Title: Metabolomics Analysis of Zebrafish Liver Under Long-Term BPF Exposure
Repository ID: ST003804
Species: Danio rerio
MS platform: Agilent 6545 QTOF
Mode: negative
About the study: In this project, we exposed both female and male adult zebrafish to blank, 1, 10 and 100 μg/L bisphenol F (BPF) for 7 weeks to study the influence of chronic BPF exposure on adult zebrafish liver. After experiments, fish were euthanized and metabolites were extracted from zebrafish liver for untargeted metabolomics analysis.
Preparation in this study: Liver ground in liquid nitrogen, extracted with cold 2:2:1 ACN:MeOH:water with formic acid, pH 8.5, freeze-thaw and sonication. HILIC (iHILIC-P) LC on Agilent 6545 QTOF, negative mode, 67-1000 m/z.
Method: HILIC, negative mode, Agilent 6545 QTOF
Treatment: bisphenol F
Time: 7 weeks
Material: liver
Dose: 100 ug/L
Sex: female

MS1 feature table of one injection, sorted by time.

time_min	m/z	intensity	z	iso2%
0.33	129.0	3.4e2	-	-
0.45	196.0	3.7e2	-	-
0.51	495.0	2.6e2	-	-
0.61	150.0	3.8e2	-	-
0.63	101.0	3.8e2	-	-
0.75	485.1	2.9e2	-	-
0.76	154.9	3.6e2	-	-
0.78	343.1	2.9e2	-	-
0.85	136.0	4.0e2	-	-
0.89	381.2	3.5e2	-	-
0.89	332.2	2.7e2	-	-
0.91	441.2	3.6e2	-	-
0.93	101.1	4.1e2	-	-
0.93	369.2	4.1e2	-	-
0.93	388.2	3.7e2	-	-
0.94	386.2	3.6e2	-	-
0.96	239.1	3.4e2	-	-
0.98	275.2	4.2e2	-	-
0.99	312.3	4.1e2	-	-
0.99	513.3	3.6e2	-	-
1.01	221.1	4.0e2	-	-
1.01	271.2	3.8e2	-	-
1.01	244.1	3.4e2	-	-
1.04	812.5	3.8e2	-	-
1.04	223.0	3.3e2	-	-
1.11	545.3	3.9e2	-	-
1.14	155.1	3.8e2	-	-
1.18	101.1	3.5e2	-	-
1.21	381.2	3.9e2	-	-
1.26	481.2	4.2e2	-	-
1.29	238.1	3.5e2	-	-
1.33	147.0	3.4e2	-	-
1.36	229.1	4.1e2	-	-
1.39	485.1	2.9e2	-	-
1.43	105.9	3.7e2	-	-
1.46	272.9	3.5e2	-	-
1.46	210.9	2.2e2	-	-
1.57	75.0	3.8e2	-	-
1.62	284.3	2.5e2	-	-
1.69	118.0	4.0e2	-	-
1.69	883.5	3.7e2	-	-
1.71	844.6	4.0e2	-	-
1.71	205.9	3.3e2	-	-
1.71	312.2	3.3e2	-	-
1.72	846.6	3.6e2	-	-
1.72	841.5	3.1e2	-	-
1.72	848.6	2.7e2	-	-
1.74	890.5	3.8e2	-	-
1.74	265.1	3.6e2	-	-
1.74	804.6	3.5e2	-	-
1.74	788.5	2.9e2	-	-
1.76	895.6	3.2e2	-	-
1.77	168.0	4.1e2	-	-
1.77	69.0	3.2e2	-	-
1.77	842.5	3.2e2	-	-
1.77	834.5	3.2e2	-	-
1.79	125.0	4.1e2	-	-
1.79	497.2	3.6e2	-	-
1.81	241.1	4.1e2	-	-
1.82	966.0	3.3e2	-	-
1.82	99.0	2.8e2	-	-
1.84	83.0	4.1e2	-	-
1.84	150.0	3.9e2	-	-
1.84	173.0	3.2e2	-	-
1.87	125.9	2.5e2	-	-
1.89	165.0	4.0e2	-	-
1.89	178.0	3.8e2	-	-
1.99	966.0	2.9e2	-	-
2.01	171.1	3.6e2	-	-
2.04	258.9	4.2e2	-	-
2.04	272.9	3.7e2	-	-
2.04	256.2	3.5e2	-	-
2.06	339.2	2.9e2	-	-
2.11	175.0	3.6e2	-	-
2.11	205.0	3.5e2	-	-
2.17	323.1	3.3e2	-	-
2.22	73.0	3.5e2	-	-
2.24	154.9	3.5e2	-	-
2.25	100.0	3.9e2	-	-
2.27	171.1	3.7e2	-	-
2.35	85.0	2.9e2	-	-
2.44	189.0	4.1e2	-	-
2.45	126.9	4.2e2	-	-
2.50	220.1	3.4e2	-	-
2.52	468.1	3.4e2	-	-
2.57	256.2	4.0e2	-	-
2.57	966.0	2.8e2	-	-
2.60	188.1	2.8e2	-	-
2.69	144.0	4.0e2	-	-
2.69	85.0	3.2e2	-	-
2.77	71.0	3.2e2	-	-
2.77	259.1	2.8e2	-	-
2.79	312.1	3.1e2	-	-
2.79	222.0	2.7e2	-	-
2.83	123.9	3.3e2	-	-
2.83	966.0	3.1e2	-	-
2.83	99.0	2.5e2	-	-
2.85	129.1	2.8e2	-	-
2.87	195.9	2.4e2	-	-
2.88	284.3	3.4e2	-	-
2.88	294.1	3.0e2	-	-
2.95	297.2	3.8e2	-	-
2.95	384.0	3.5e2	-	-
3.07	966.0	2.4e2	-	-
3.12	150.0	3.6e2	-	-
3.15	243.1	3.8e2	-	-
3.15	85.0	2.8e2	-	-
3.20	99.0	3.0e2	-	-
3.20	314.1	2.9e2	-	-
3.22	219.1	3.8e2	-	-
3.23	586.2	3.3e2	-	-
3.27	351.0	4.0e2	-	-
3.28	281.0	3.0e2	-	-
3.28	85.0	2.9e2	-	-
3.30	171.1	2.5e2	-	-
3.33	123.9	3.4e2	-	-
3.45	966.0	2.7e2	-	-
3.46	150.0	2.9e2	-	-
3.48	154.1	4.0e2	-	-
3.51	256.2	2.8e2	-	-
3.60	403.9	3.8e2	-	-
3.63	327.0	3.5e2	-	-
3.63	363.1	3.5e2	-	-
3.68	154.1	2.7e2	-	-
3.70	81.0	3.4e2	-	-
3.85	71.0	3.6e2	-	-
3.85	369.1	2.9e2	-	-
3.90	190.0	3.8e2	-	-
3.90	365.0	3.3e2	-	-
3.90	183.0	3.1e2	-	-
4.01	87.0	3.9e2	-	-
4.16	143.1	4.1e2	-	-
4.18	470.2	4.2e2	-	-
4.19	204.1	4.2e2	-	-
4.19	173.0	2.4e2	-	-
4.26	446.1	3.6e2	-	-
4.28	537.7	3.5e2	-	-
4.28	256.1	3.4e2	-	-
4.31	89.0	4.2e2	-	-
4.38	560.9	3.7e2	-	-
4.39	141.0	3.4e2	-	-
4.48	336.1	3.4e2	-	-
4.51	182.1	2.9e2	-	-
4.54	87.0	3.4e2	-	-
4.58	157.1	4.2e2	-	-
4.61	158.0	3.3e2	-	-
4.61	169.9	3.2e2	-	-
4.63	330.9	4.1e2	-	-
4.64	92.0	2.9e2	-	-
4.69	101.1	3.6e2	-	-
4.71	237.1	3.6e2	-	-
4.72	216.1	4.1e2	-	-
4.74	345.0	4.2e2	-	-
4.74	138.0	3.5e2	-	-
4.76	169.1	3.4e2	-	-
4.79	232.9	3.8e2	-	-
4.79	140.1	3.2e2	-	-
4.81	165.0	3.9e2	-	-
4.86	330.9	3.8e2	-	-
4.86	111.0	3.1e2	-	-
4.87	248.1	4.1e2	-	-
4.87	312.9	3.7e2	-	-
4.87	92.9	2.9e2	-	-
4.89	180.0	4.0e2	-	-
4.89	226.0	4.0e2	-	-
4.89	81.0	3.7e2	-	-
4.91	157.1	3.0e2	-	-
4.92	209.0	3.3e2	-	-
4.97	103.0	3.4e2	-	-
5.01	101.1	2.8e2	-	-
5.04	157.1	3.6e2	-	-
5.06	143.1	4.1e2	-	-
5.06	85.0	3.3e2	-	-
5.11	190.0	3.9e2	-	-
5.11	237.1	3.0e2	-	-
5.11	390.1	2.7e2	-	-
5.12	463.1	4.1e2	-	-
5.14	417.2	2.8e2	-	-
5.16	153.0	2.4e2	-	-
5.19	173.1	4.0e2	-	-
5.24	250.1	3.5e2	-	-
5.27	293.2	4.0e2	-	-
5.27	116.0	4.0e2	-	-
5.27	105.9	3.4e2	-	-
5.27	169.1	3.2e2	-	-
5.29	154.9	4.1e2	-	-
5.31	123.9	3.0e2	-	-
5.34	87.0	3.7e2	-	-
5.39	101.1	2.8e2	-	-
5.40	185.0	3.6e2	-	-
5.42	186.0	3.4e2	-	-
5.45	339.1	3.2e2	-	-
5.50	101.0	4.1e2	-	-
5.50	140.1	3.7e2	-	-
5.54	402.0	4.1e2	-	-
5.54	157.1	3.8e2	-	-
5.54	155.0	2.8e2	-	-
5.54	414.1	2.8e2	-	-
5.60	85.0	3.9e2	-	-
5.62	360.0	3.7e2	-	-
